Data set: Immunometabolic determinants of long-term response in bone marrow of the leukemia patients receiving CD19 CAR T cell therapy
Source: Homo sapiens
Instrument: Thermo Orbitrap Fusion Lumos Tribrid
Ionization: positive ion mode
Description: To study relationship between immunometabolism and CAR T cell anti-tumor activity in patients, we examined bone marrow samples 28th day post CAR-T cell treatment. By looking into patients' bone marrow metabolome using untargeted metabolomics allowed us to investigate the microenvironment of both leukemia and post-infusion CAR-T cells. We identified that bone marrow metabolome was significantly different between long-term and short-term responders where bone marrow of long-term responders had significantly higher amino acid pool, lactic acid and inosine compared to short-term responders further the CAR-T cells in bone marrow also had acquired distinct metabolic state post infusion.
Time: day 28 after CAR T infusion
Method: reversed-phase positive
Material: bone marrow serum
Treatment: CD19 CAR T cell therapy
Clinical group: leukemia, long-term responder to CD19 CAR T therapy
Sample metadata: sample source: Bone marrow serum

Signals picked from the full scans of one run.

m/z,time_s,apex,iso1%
466.426,570,4.3e6,-
640.479,570,3.0e6,41
596.425,570,2.8e6,-
564.895,570,2.4e6,33
553.873,570,1.6e6,27
573.732,570,1.5e6,91
575.886,570,1.3e6,80
458.813,570,1.3e6,-
577.393,570,1.3e6,-
603.083,570,1.1e6,-
627.437,570,1.1e6,-
403.796,570,9.6e5,-
436.800,570,9.5e5,-
675.476,570,9.0e5,-
693.461,570,9.0e5,-
555.410,570,8.7e5,-
568.390,570,8.6e5,-
712.495,570,5.1e6,73
380.256,570,4.9e6,21
719.826,570,8.5e5,105
264.269,571,2.0e6,22
811.538,571,9.5e5,-
140.986,572,3.7e6,-
573.440,572,3.2e6,24
542.882,572,2.6e6,63
124.087,572,1.3e6,-
692.960,572,1.3e6,-
681.969,572,1.0e6,94
545.050,572,9.9e5,-
534.369,572,8.2e5,-
611.287,572,1.8e6,-
670.947,572,1.5e6,63
659.956,572,1.4e6,73
829.566,572,9.2e5,81
520.869,573,3.9e6,54
178.286,573,1.3e6,-
512.357,573,1.3e6,-
397.310,573,1.2e6,-
745.530,573,1.0e6,-
789.558,573,9.2e5,-
